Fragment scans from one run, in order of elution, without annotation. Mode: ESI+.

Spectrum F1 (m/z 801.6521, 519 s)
strong (>30%): 412.317 413.324
medium (5-30%): 158.963 235.899 382.933 410.297 411.225 411.290 414.334 431.148 431.293 449.287 483.193 522.604 532.868 637.458 655.244 801.642

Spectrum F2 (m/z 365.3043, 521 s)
strong (>30%): 365.304
medium (5-30%): 158.963 161.136 192.134 363.165 363.256
weak (<5%): 98.933 142.085 156.108 161.020 186.882 226.952 276.248 305.157 313.812 362.690 363.111 363.310

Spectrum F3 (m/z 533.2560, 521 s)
strong (>30%): 515.242 533.254
medium (5-30%): 153.050 216.026 252.106 290.099 369.136 382.874 444.234 457.216 471.254 477.235 489.248 500.219 501.223 503.227 516.245 531.350

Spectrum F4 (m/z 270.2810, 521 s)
strong (>30%): 270.279
medium (5-30%): 133.984 135.002 138.006 151.148 173.935 193.211 238.138 245.158 268.193
weak (<5%): 158.961 254.133

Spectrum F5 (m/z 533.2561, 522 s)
strong (>30%): 515.243 533.252
medium (5-30%): 500.221 505.255 516.243 517.246
weak (<5%): 447.205 461.193 471.258 472.220 476.254 485.198 486.206 487.208 489.272 499.237 501.221 506.251

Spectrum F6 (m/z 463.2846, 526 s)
strong (>30%): 243.942 308.187 325.293 333.202 334.730 371.860 379.126 384.239 390.239 393.197 393.308 394.208 397.285 404.825 455.323 461.349 463.291

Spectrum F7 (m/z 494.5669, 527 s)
strong (>30%): 494.565
medium (5-30%): 131.083 133.085 223.167 226.950 242.281 291.229 293.053 374.151 422.252 424.896 427.219 432.220 437.243 451.205 491.311 492.274 492.549

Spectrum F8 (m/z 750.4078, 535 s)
strong (>30%): 709.378 711.374
medium (5-30%): 147.072 207.965 218.967 226.951 289.137 395.050 482.288 489.174 496.952 542.783 585.519 603.297 653.327 710.385 712.378 747.807

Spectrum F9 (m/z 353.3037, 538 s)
strong (>30%): 353.303
medium (5-30%): 95.084 99.064 115.062 131.097 142.119 196.194 205.159 263.159 295.283 310.904 313.287 322.961 331.289 331.319 343.116 351.222 351.350

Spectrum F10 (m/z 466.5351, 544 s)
strong (>30%): 466.533
medium (5-30%): 140.045 242.294 270.322 362.929 382.153 393.733 400.204 451.368 463.296 463.779
weak (<5%): 216.002 237.291 376.208 460.309 464.304

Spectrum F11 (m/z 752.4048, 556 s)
strong (>30%): 709.381 710.381 711.376
medium (5-30%): 200.119 226.952 265.965 275.138 277.198 369.239 462.862 469.316 588.793 596.852 613.887 709.484 710.454 712.379 752.415

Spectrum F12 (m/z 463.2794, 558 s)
strong (>30%): 196.177 219.165 227.964 232.126 242.275 259.093 283.939 287.083 399.286 461.299 463.286
medium (5-30%): 393.204

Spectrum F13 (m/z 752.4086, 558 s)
strong (>30%): 709.379 710.384 711.380
medium (5-30%): 226.945 427.268 433.279 474.924 498.910 510.288 585.889 666.427 693.338 707.984 710.454 710.507 711.181 712.377 722.502

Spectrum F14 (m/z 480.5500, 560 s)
strong (>30%): 480.547
medium (5-30%): 128.950 170.087 172.097 207.096 207.165 239.144 281.152 283.171 299.272 307.125 366.826 391.974 420.356 442.362 446.268 474.305 477.366

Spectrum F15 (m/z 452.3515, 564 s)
strong (>30%): 452.350
medium (5-30%): 382.294 385.245
weak (<5%): 141.130 179.013 207.182 217.177 240.160 319.888 345.853 374.369 381.302 395.223 408.010 419.246 440.275 449.371 450.751

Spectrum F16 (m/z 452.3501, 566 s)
strong (>30%): 452.351
medium (5-30%): 109.099 141.127 218.117 235.908 325.199 381.302 405.201 450.244
weak (<5%): 163.110 166.090 184.893 185.142 382.827 413.266 449.245 449.291 449.370

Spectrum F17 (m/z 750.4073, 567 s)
strong (>30%): 709.378 710.379 711.382
medium (5-30%): 164.091 206.204 226.171 263.191 301.864 361.101 362.933 385.250 389.261 439.282 514.014 683.445 694.347 712.381 713.380

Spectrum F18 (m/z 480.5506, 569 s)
strong (>30%): 480.550
medium (5-30%): 179.102 184.139 184.893 228.265 232.127 254.143 256.290 265.972 282.312 283.896 306.156 316.183 367.979 395.133 398.257 436.501 439.324

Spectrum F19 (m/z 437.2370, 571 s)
strong (>30%): 437.233
medium (5-30%): 127.148 131.081 227.204 232.898 243.939 244.001 253.128 275.197 303.162 320.865 331.163 367.204 403.765 434.391 434.764 435.193 435.309

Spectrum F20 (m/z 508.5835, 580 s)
strong (>30%): 508.583
medium (5-30%): 186.181 259.113 263.104 272.809 298.818 306.897 352.817 374.794 449.794 465.216 475.541 493.317 497.316 505.799 506.315 506.528 506.727

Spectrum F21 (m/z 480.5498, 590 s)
strong (>30%): 480.549
medium (5-30%): 478.380
weak (<5%): 127.153 137.135 229.870 247.226 268.259 280.885 289.906 327.205 345.898 373.220 431.388 441.326 475.250 477.266 478.262 478.530

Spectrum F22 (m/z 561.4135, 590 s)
strong (>30%): 561.413
medium (5-30%): 91.979 149.077 168.089 173.072 175.099 181.118 185.895 218.923 245.111 247.147 285.137 339.293 381.294 552.283 558.559 559.345 559.604

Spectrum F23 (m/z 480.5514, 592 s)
strong (>30%): 480.552
weak (<5%): 121.106 141.124 177.117 195.119 197.132 226.949 246.141 256.300 292.154 337.038 355.851 417.310 437.340 441.318 474.799 477.224 478.294

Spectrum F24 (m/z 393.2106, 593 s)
strong (>30%): 393.210
medium (5-30%): 158.959 160.120 185.090 185.142 226.951 229.080 238.953 309.162 350.270 390.114 391.321
weak (<5%): 353.276

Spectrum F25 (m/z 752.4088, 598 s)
strong (>30%): 709.377 710.379 711.381
medium (5-30%): 158.970 219.103 226.950 367.890 430.909 515.864 535.338 650.417 684.442 694.326 695.344 709.461 712.377 713.387 752.419

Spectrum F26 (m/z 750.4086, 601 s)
strong (>30%): 226.955 709.381 710.382 711.378
medium (5-30%): 186.126 243.044 407.135 409.138 474.973 535.376 632.449 640.659 683.406 683.446 712.384 746.845 747.847 748.532

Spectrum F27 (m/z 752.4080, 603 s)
strong (>30%): 413.266 709.376 710.376 711.375
medium (5-30%): 226.949 236.936 301.143 371.173 414.267 465.190 591.381 679.459 685.704 693.327 693.370 712.380 750.412 752.402

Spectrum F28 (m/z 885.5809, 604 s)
strong (>30%): 495.300 496.303
medium (5-30%): 221.143 316.225 347.729 397.947 410.468 413.266 414.275 453.401 455.310 494.559 495.574 497.303 642.418 752.938 816.499 838.835

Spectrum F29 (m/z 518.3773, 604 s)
strong (>30%): 305.133 361.191 417.259 451.371 452.384 473.317 474.322 518.377
medium (5-30%): 198.041 226.951 249.069 265.187 307.136 320.868 348.226 378.103 396.753 485.292

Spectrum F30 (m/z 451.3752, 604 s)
strong (>30%): 451.373
medium (5-30%): 127.150 182.065 197.185 233.201 245.935 285.275 368.135 397.185 409.041 413.271 414.278 449.211

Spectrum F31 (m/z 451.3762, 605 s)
strong (>30%): 451.375
medium (5-30%): 413.265
weak (<5%): 184.890 223.050 271.118 298.175 315.200 317.199 325.688 407.175 407.858 414.270 419.210 419.761 423.435 443.053 448.284 449.304

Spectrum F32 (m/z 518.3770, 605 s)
strong (>30%): 130.157 305.133 417.261 417.350 451.375 471.189 473.314 474.312 477.170
medium (5-30%): 187.064 239.079 255.213 270.315 293.155 385.187 504.322 515.354 516.530

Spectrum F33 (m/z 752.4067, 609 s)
strong (>30%): 226.948 709.379 710.378 711.380 712.388
medium (5-30%): 153.131 265.971 269.097 349.188 385.230 505.301 505.333 533.336 694.337 699.894 744.984 748.269 750.490

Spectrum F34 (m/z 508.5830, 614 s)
strong (>30%): 508.581
medium (5-30%): 129.985 174.145 181.099 238.215 239.960 243.118 259.132 294.236 371.066 417.737 437.242 441.300 464.105 493.546 505.283 506.352 506.568

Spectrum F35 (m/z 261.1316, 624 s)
strong (>30%): 261.130
medium (5-30%): 157.040 186.092 259.107
weak (<5%): 259.277

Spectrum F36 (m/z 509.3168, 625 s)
strong (>30%): 469.367 507.325 509.317
medium (5-30%): 232.137 256.297 280.706 305.994 306.907 307.901 388.394 437.234 441.299 470.382 471.377 506.523 507.373 507.544 507.811

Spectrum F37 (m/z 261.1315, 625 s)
strong (>30%): 261.131
weak (<5%): 173.107 186.081 189.068 205.034 247.108 259.079 259.117 259.230 259.279

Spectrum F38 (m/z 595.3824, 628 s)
strong (>30%): 593.281 595.380
medium (5-30%): 171.065 184.892 226.949 252.869 332.400 363.921 392.212 421.247 427.278 491.256 502.237 503.250 504.248 525.284 549.289 559.271

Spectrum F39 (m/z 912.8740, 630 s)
strong (>30%): 494.565 495.568
medium (5-30%): 226.954 261.077 265.961 353.254 367.166 397.268 480.306 494.489 496.573 622.935 662.939 673.899 754.528 840.964 875.120 910.838

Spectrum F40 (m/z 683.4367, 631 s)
strong (>30%): 683.433
medium (5-30%): 158.961 185.098 226.951 248.996 262.845 359.864 362.921 378.908 454.842 461.236 477.299 504.822 614.338 670.450 671.456 679.489 681.445

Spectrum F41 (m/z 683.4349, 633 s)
strong (>30%): 683.433
medium (5-30%): 158.963 218.111 237.166 243.966 269.119 294.942 443.878 475.788 507.665 597.882 613.326 628.909 633.735 649.869 681.401 681.468 681.909

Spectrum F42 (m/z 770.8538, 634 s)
strong (>30%): 226.950
medium (5-30%): 101.057 150.124 265.959 294.939 308.193 308.910 312.291 362.925 430.911 461.271 566.890 634.872 694.446 702.865 703.867 767.537 770.850

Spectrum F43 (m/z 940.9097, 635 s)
strong (>30%): 522.595 523.599
medium (5-30%): 133.092 158.967 226.951 306.902 320.858 362.927 430.909 460.289 470.309 503.322 524.608 563.392 592.882 597.232 804.873 870.810

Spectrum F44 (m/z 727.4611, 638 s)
strong (>30%): 685.430 727.460
medium (5-30%): 121.982 226.950 235.163 254.895 311.167 346.910 388.837 504.815 524.834 526.357 658.364 661.465 662.725 665.438 686.444 724.507

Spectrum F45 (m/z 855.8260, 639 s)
strong (>30%): 441.297
medium (5-30%): 226.948 438.502 442.303
weak (<5%): 120.988 133.083 158.965 200.954 437.953 439.499 441.411 441.513 451.814 494.558 648.837 768.093 852.526 853.590

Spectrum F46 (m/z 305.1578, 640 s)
strong (>30%): 305.158
medium (5-30%): 156.853 255.185 303.143
weak (<5%): 162.923 197.980 303.059 303.103 303.173

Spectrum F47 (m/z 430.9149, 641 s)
strong (>30%): 226.951
medium (5-30%): 90.982 149.021 158.965 175.963 177.150 184.889 245.066 259.130 295.977 325.794 385.248 389.172 415.246 416.263 429.214 429.284 429.322

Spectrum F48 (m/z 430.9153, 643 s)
strong (>30%): 226.952
medium (5-30%): 158.963 182.966 227.949 250.882 262.130 294.940 297.094 334.289 362.926 397.344 400.724 428.278 428.385 429.164 429.201 429.279 429.318

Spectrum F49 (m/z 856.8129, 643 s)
strong (>30%): 438.505 439.505 441.297 442.301
medium (5-30%): 226.951 362.928 440.512 443.308 494.555 809.855 829.605
weak (<5%): 200.961 311.933 441.095 532.194 798.803 812.286 836.958

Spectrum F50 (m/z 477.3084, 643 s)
strong (>30%): 130.988 226.950 270.981 271.316 283.272 285.340 354.906 413.752 436.189 441.413 441.823 459.263 473.344 474.111 474.488 475.315 475.386 477.312

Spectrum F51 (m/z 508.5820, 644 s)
strong (>30%): 441.295 508.582
medium (5-30%): 172.126 197.073 221.143 226.982 270.309 306.888 313.175 318.793 370.249 402.801 438.230 439.244 442.299 494.559 505.313 506.531

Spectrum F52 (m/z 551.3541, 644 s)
strong (>30%): 551.354
medium (5-30%): 129.984 136.112 273.128 336.925 351.203 378.049 436.774 465.512 479.346 481.208 481.261 482.255 485.282 492.549 502.857 548.593 549.271

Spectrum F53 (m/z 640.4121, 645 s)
strong (>30%): 640.409
medium (5-30%): 147.996 158.965 219.135 232.090 243.121 285.151 304.977 313.192 329.203 388.232 401.955 418.863 569.312 570.306 574.342 622.468 637.522

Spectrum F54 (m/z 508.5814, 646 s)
strong (>30%): 508.580
medium (5-30%): 209.037 286.308 306.905 346.792 441.299 442.303 444.869 492.543 506.570
weak (<5%): 129.987 223.000 226.948 256.269 269.871 270.320 301.162 439.147

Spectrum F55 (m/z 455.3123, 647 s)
strong (>30%): 455.313
medium (5-30%): 156.069 175.019 182.896 184.885 198.215 252.929 306.906 329.142 357.912 374.151 385.278 419.253 435.466 436.463 453.165 453.254 453.325

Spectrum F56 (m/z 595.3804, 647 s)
strong (>30%): 595.383
medium (5-30%): 123.114 155.108 173.077 226.951 227.163 227.952 252.873 308.893 339.026 362.927 485.840 490.853 494.365 524.604 525.288 593.375 593.628

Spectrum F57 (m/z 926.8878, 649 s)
strong (>30%): 494.564 495.571
medium (5-30%): 197.974 216.073 226.953 329.105 430.918 441.289 463.968 469.320 481.261 496.564 496.967 508.566 515.246 535.265 592.808 859.532

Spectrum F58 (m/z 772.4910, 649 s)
strong (>30%): 158.966 226.953 362.923 430.913 498.893 566.886 772.492
medium (5-30%): 186.121 318.097 333.954 401.943 495.290 499.013 499.909 537.918 547.364 571.369 769.450

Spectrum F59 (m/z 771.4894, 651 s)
strong (>30%): 226.950 362.927 430.915 498.904 771.489
medium (5-30%): 158.965 227.962 265.967 294.934 340.320 469.914 500.758 500.907 519.339 667.667 702.857 742.093 769.424

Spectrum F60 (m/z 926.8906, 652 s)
strong (>30%): 494.566 495.567
medium (5-30%): 158.966 226.948 362.927 462.298 496.573 508.574 809.724
weak (<5%): 175.136 287.168 378.897 493.330 497.581 666.788 683.439 744.508 811.571

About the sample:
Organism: Cyanobacteria
MS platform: maXis
Preparation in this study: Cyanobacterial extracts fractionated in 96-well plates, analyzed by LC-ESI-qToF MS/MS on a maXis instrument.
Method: LC-ESI-qToF MS/MS, maXis
Project: Cyanobacteria
